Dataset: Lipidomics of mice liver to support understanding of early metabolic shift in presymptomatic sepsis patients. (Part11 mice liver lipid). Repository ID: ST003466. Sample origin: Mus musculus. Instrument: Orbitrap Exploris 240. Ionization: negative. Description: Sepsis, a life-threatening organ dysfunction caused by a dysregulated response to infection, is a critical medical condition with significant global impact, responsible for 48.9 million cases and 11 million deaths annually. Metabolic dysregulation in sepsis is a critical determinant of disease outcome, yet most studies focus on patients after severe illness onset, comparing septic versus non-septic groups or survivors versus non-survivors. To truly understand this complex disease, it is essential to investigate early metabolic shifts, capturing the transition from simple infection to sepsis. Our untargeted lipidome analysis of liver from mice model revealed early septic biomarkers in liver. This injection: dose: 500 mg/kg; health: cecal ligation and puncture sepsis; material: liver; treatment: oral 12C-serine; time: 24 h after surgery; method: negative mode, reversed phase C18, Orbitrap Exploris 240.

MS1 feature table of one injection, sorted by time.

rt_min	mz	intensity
10.51	271.921	8.9e4
10.51	1175.152	8.3e4
10.51	1021.457	7.9e4
10.51	1110.416	7.8e4
10.51	227.493	7.2e4
10.52	980.457	1.9e5
10.52	1116.433	8.7e4
10.52	1055.245	7.8e4
10.52	1168.448	7.7e4
10.52	1016.493	7.5e4
10.52	1058.475	7.2e4
10.52	909.473	6.9e4
10.52	595.101	6.3e4
10.52	1112.420	6.0e4
10.53	970.501	2.8e5
10.53	1033.474	2.5e5
10.53	1022.448	1.4e5
10.53	893.488	9.9e4
10.53	1084.416	8.6e4
10.53	1155.133	7.6e4
10.53	976.455	7.1e4
10.54	1100.460	1.5e5
10.54	1010.478	1.5e5
10.54	1166.120	1.4e5
10.54	888.470	1.1e5
10.54	986.472	9.6e4
10.54	960.473	7.5e4
10.54	1224.400	7.4e4
10.55	1145.199	1.4e5
10.55	1038.424	9.2e4
10.55	348.984	8.3e4
10.55	1096.447	6.5e4
10.57	872.493	8.9e4
10.57	1069.219	7.5e4
10.57	990.500	7.0e4
10.57	347.020	6.3e4
10.58	494.245	2.6e5
10.58	860.541	2.2e5
10.58	608.331	7.0e4
10.58	940.483	6.5e4
10.58	231.871	5.9e4
10.59	922.512	1.4e5
10.59	308.907	8.8e4
10.59	1230.417	5.9e4
10.65	255.822	1.5e5
10.66	584.526	1.4e5
10.68	574.497	7.3e4
10.83	772.502	8.8e4
10.83	704.515	8.0e4
10.85	764.580	1.5e5
10.85	722.502	8.0e4
10.85	695.483	6.7e4
10.86	773.499	3.3e5
10.86	607.328	1.6e5
10.86	1002.454	1.6e5
10.86	862.486	1.4e5
10.86	818.592	1.4e5
10.86	821.480	1.1e5
10.86	1076.460	1.0e5
10.86	827.455	8.3e4
10.86	565.281	8.1e4
10.86	348.984	6.3e4
10.87	799.347	9.7e4
10.87	742.451	9.1e4
10.87	274.960	8.9e4
10.87	742.469	6.1e4
10.88	221.842	3.4e5
10.88	235.926	3.3e5
10.88	239.949	2.7e5
10.88	215.868	2.5e5
10.88	352.853	2.2e5
10.88	225.897	2.2e5
10.88	502.138	2.1e5
10.88	229.921	1.9e5
10.88	217.865	1.9e5
10.88	512.166	1.5e5
10.88	229.874	1.4e5
10.88	261.892	1.4e5
10.88	231.918	1.2e5
10.88	504.135	1.2e5
10.88	887.467	1.1e5
10.88	271.921	1.0e5
10.88	212.911	9.2e4
10.88	313.968	8.6e4
10.88	241.946	8.3e4
10.88	796.397	8.2e4
10.88	246.965	7.8e4
10.88	890.472	7.5e4
10.88	239.903	6.5e4
10.88	252.927	6.2e4
10.89	840.506	2.3e5
10.89	904.512	1.5e5
10.89	492.109	1.1e5
10.89	779.479	7.7e4
10.89	972.500	6.1e4
10.90	826.501	1.6e5
10.90	827.511	1.5e5
10.90	946.501	1.3e5
10.90	930.456	1.1e5
10.90	876.521	8.9e4
10.90	465.247	8.9e4
10.90	956.457	8.7e4
10.90	203.087	7.8e4
10.90	924.508	7.4e4
10.90	1024.445	7.1e4
10.90	884.467	6.8e4
10.90	743.139	6.5e4
10.90	924.457	6.3e4
10.90	543.224	6.2e4
10.91	346.018	3.6e5
10.91	800.497	2.4e5
10.91	1008.470	2.2e5
10.91	880.606	1.7e5
10.91	254.957	1.4e5
10.91	1486.087	1.2e5
10.91	986.564	1.1e5
10.91	1003.459	8.3e4
10.91	749.479	8.2e4
10.91	805.535	7.3e4
10.91	992.580	6.7e4
10.91	495.244	6.3e4
10.91	859.616	6.3e4
10.91	535.289	6.0e4
10.92	1070.442	1.5e5
10.92	868.485	1.2e5
10.92	894.487	1.0e5
10.92	1138.430	9.7e4
10.92	998.446	8.0e4
10.92	846.577	7.5e4
10.92	1014.424	6.4e4
10.93	957.466	6.5e4
10.94	252.997	1.8e5
10.94	491.359	1.1e5
10.94	946.438	8.2e4
10.94	223.840	6.2e4
10.94	828.515	6.1e4
10.95	924.594	2.2e5
10.95	1054.551	6.6e4
10.97	750.544	3.7e5
10.97	341.049	3.5e5
10.97	1026.162	5.9e4
10.98	769.558	3.0e5
10.99	774.544	3.6e5
10.99	204.974	1.5e5
11.01	836.541	7.3e4
11.07	790.596	1.5e5
11.19	804.553	1.3e5
11.21	868.607	1.1e5
11.21	844.607	9.7e4
11.27	776.559	7.9e4
11.37	977.152	8.1e4
11.37	743.139	7.0e4
11.40	978.154	6.2e4
11.53	781.558	1.8e5
11.53	502.859	1.5e5
11.57	782.561	6.5e4
11.64	228.846	7.8e4
11.64	220.814	6.8e4
11.67	700.528	6.5e4
11.69	844.607	2.5e5
11.72	792.554	3.0e5
11.72	836.541	1.3e5
11.74	898.512	8.2e4
11.77	837.545	7.5e4
11.78	207.837	2.8e5
11.78	209.834	1.1e5
11.78	242.898	7.9e4
11.78	218.817	7.2e4
11.87	524.850	6.5e4
11.89	882.622	9.1e4
11.90	818.531	7.7e4
11.91	310.870	6.4e4
11.99	756.555	6.0e4
12.00	871.615	6.3e4
12.01	803.628	3.4e5
12.02	830.646	3.0e5
12.02	897.630	9.1e4
12.02	776.559	8.8e4
12.08	848.542	6.2e4
12.09	686.572	6.6e4
12.10	352.854	7.6e4
12.13	806.592	1.7e5
12.14	434.872	1.3e5
12.24	570.846	1.6e5
12.29	205.840	2.8e5
12.29	249.978	2.1e5
12.29	352.853	1.6e5
12.29	225.897	1.4e5
12.29	239.949	1.3e5
12.29	225.798	6.8e4
12.29	361.889	6.2e4
12.29	221.889	5.9e4
12.29	313.968	5.9e4
12.34	456.862	5.9e4
12.40	726.325	7.4e4
12.45	728.322	7.9e4
12.45	297.869	6.6e4
12.46	726.544	8.3e4
12.46	857.665	7.4e4
12.47	923.646	6.9e4
12.48	1035.230	3.3e5
12.48	486.882	5.9e4
12.51	235.926	2.7e5
12.51	249.978	2.4e5
12.51	352.853	2.4e5
12.51	766.539	2.2e5
12.51	239.949	1.8e5
12.51	225.897	1.5e5
12.51	830.591	1.3e5
12.51	1044.127	1.2e5
12.51	1054.157	1.1e5
12.51	361.889	8.0e4
12.51	313.968	7.1e4
12.51	208.977	6.7e4
12.51	512.166	6.7e4
12.51	568.771	6.7e4
12.51	271.921	6.6e4
12.51	259.816	6.4e4
12.51	304.870	6.4e4
12.51	514.833	6.2e4
12.51	367.906	6.1e4
12.51	241.946	5.9e4
12.52	257.819	1.6e5
12.52	822.578	7.9e4
12.53	900.594	2.1e5
12.53	1046.125	1.4e5
12.53	962.564	1.2e5
12.53	756.554	9.3e4
12.53	1036.096	7.1e4
12.55	303.939	8.2e4
12.56	1030.551	7.6e4
12.56	968.581	7.4e4
12.60	248.900	1.3e5
12.60	829.644	1.1e5
12.65	352.853	1.1e5
12.65	231.917	1.0e5
12.65	263.889	9.8e4
12.65	361.889	8.1e4
12.70	1080.188	9.0e4
12.70	1004.170	7.2e4
12.71	1081.171	1.5e5
12.71	418.894	6.0e4
12.74	1001.171	7.0e4
12.75	1011.200	1.1e5
12.75	1083.165	9.3e4
12.75	1002.172	7.4e4
12.76	1079.188	9.7e4
12.76	1003.170	9.1e4
12.76	700.804	5.9e4
12.77	794.570	3.2e5
12.77	316.887	7.0e4
12.79	638.834	1.1e5
12.80	768.555	9.5e4
12.80	754.338	9.2e4
12.81	752.341	9.0e4
12.84	611.545	8.0e4
12.85	378.858	5.9e4
12.86	600.513	8.9e4
12.87	610.541	1.8e5
12.87	560.819	6.2e4
12.88	446.846	6.1e4
12.89	818.570	8.6e4
12.91	882.622	1.1e5
13.01	1082.169	1.2e5
13.02	1079.188	1.3e5
13.03	1003.170	1.1e5
13.03	1028.190	1.0e5
13.06	1001.171	9.3e4
13.07	966.195	3.2e5
13.07	372.901	2.4e5
13.07	877.143	9.5e4
13.07	430.859	9.4e4
13.07	362.873	6.0e4
13.08	566.835	7.1e4
13.09	762.369	2.3e5
13.09	775.347	1.1e5
13.09	212.911	8.7e4
13.10	311.169	2.9e5
13.10	680.515	2.1e5
13.10	671.483	1.5e5
13.10	494.106	1.3e5
13.10	748.502	1.2e5
13.10	777.344	1.0e5
13.10	803.456	8.9e4
13.11	325.184	3.2e5
13.11	698.502	1.5e5
13.11	797.481	1.5e5
13.11	565.281	1.1e5
13.11	514.893	8.1e4
13.11	535.289	7.7e4
13.11	465.247	7.4e4
13.11	1115.212	7.1e4
13.12	753.344	2.2e5
13.12	593.122	1.5e5
13.12	512.166	7.5e4
13.12	1175.182	6.0e4
13.12	595.122	5.9e4
13.13	504.135	1.2e5
13.13	277.184	6.6e4
13.14	339.200	2.1e5
13.15	1237.221	1.1e5
13.16	1203.134	3.2e5
13.16	201.071	2.7e5
13.16	800.625	2.4e5
13.16	1219.216	2.2e5
13.16	1202.138	2.0e5
13.16	294.885	1.5e5
13.16	831.659	1.3e5
13.16	816.611	1.3e5
13.16	498.848	1.2e5
13.16	832.662	1.2e5
13.16	942.499	1.0e5
13.18	1126.269	3.2e5
13.18	1220.217	3.2e5
13.18	826.640	2.9e5
13.18	1125.268	2.8e5
13.18	576.863	2.8e5
13.18	1213.250	2.2e5
13.18	884.637	1.8e5
13.18	790.596	1.7e5
13.18	232.915	1.5e5
13.18	1139.152	1.5e5
13.18	1143.235	1.4e5
13.18	1213.156	1.1e5
13.18	265.148	8.2e4
13.18	706.821	8.0e4
13.19	241.056	3.4e5
13.19	297.047	3.4e5
13.19	1112.248	2.3e5
13.19	1227.149	2.1e5
13.19	926.609	2.1e5
13.19	1238.137	1.9e5
13.19	874.512	1.6e5
13.19	1225.146	1.5e5
13.19	880.529	1.4e5
13.19	421.226	1.4e5
13.19	1211.261	1.2e5
13.19	644.850	1.1e5
13.19	321.904	1.1e5
13.19	356.923	9.9e4
13.19	1211.160	8.6e4
13.19	278.908	8.1e4
13.20	440.889	3.4e5
13.20	803.105	3.3e5
13.20	1003.169	3.3e5
13.20	288.936	3.2e5
13.20	812.541	2.9e5
13.20	203.074	2.5e5
13.20	893.155	2.4e5
13.20	1115.210	2.4e5
13.20	1002.173	2.3e5
13.20	636.557	2.2e5
13.20	1194.154	2.0e5
13.20	377.273	1.9e5
13.20	1142.151	1.3e5
13.20	1030.159	1.0e5
13.20	1062.138	9.3e4
13.20	554.869	8.6e4
13.20	492.898	8.6e4
13.21	1079.187	3.1e5
13.21	706.530	1.6e5
13.21	302.899	7.9e4
13.22	1081.186	3.5e5
13.22	1001.170	2.2e5
13.22	697.498	1.2e5
13.22	788.385	1.1e5
13.22	1087.217	1.1e5
13.22	823.497	9.0e4
13.22	449.312	8.4e4
13.22	434.872	6.9e4
13.22	312.172	5.9e4
13.23	775.515	2.9e5
13.23	1207.716	2.4e5
13.23	652.544	2.3e5
13.23	780.354	2.0e5
13.23	778.356	2.0e5
13.23	730.559	9.2e4
13.23	991.205	8.3e4
13.23	1275.703	8.2e4
13.24	1012.201	2.8e5
13.24	212.911	1.1e5
13.24	679.562	1.1e5
13.24	979.634	8.3e4
13.24	507.294	6.9e4
13.25	1011.200	2.7e5
13.25	565.281	1.4e5
13.25	492.109	1.1e5
13.25	299.919	9.0e4
13.25	367.906	8.6e4
13.26	911.646	1.4e5
13.26	221.842	1.3e5
13.26	992.515	1.1e5
13.26	215.868	9.5e4
13.26	888.573	8.1e4
13.26	257.819	7.5e4
13.26	616.224	6.7e4
13.26	998.533	6.6e4
13.27	820.585	3.4e5
13.27	930.545	1.6e5
13.27	924.528	1.3e5
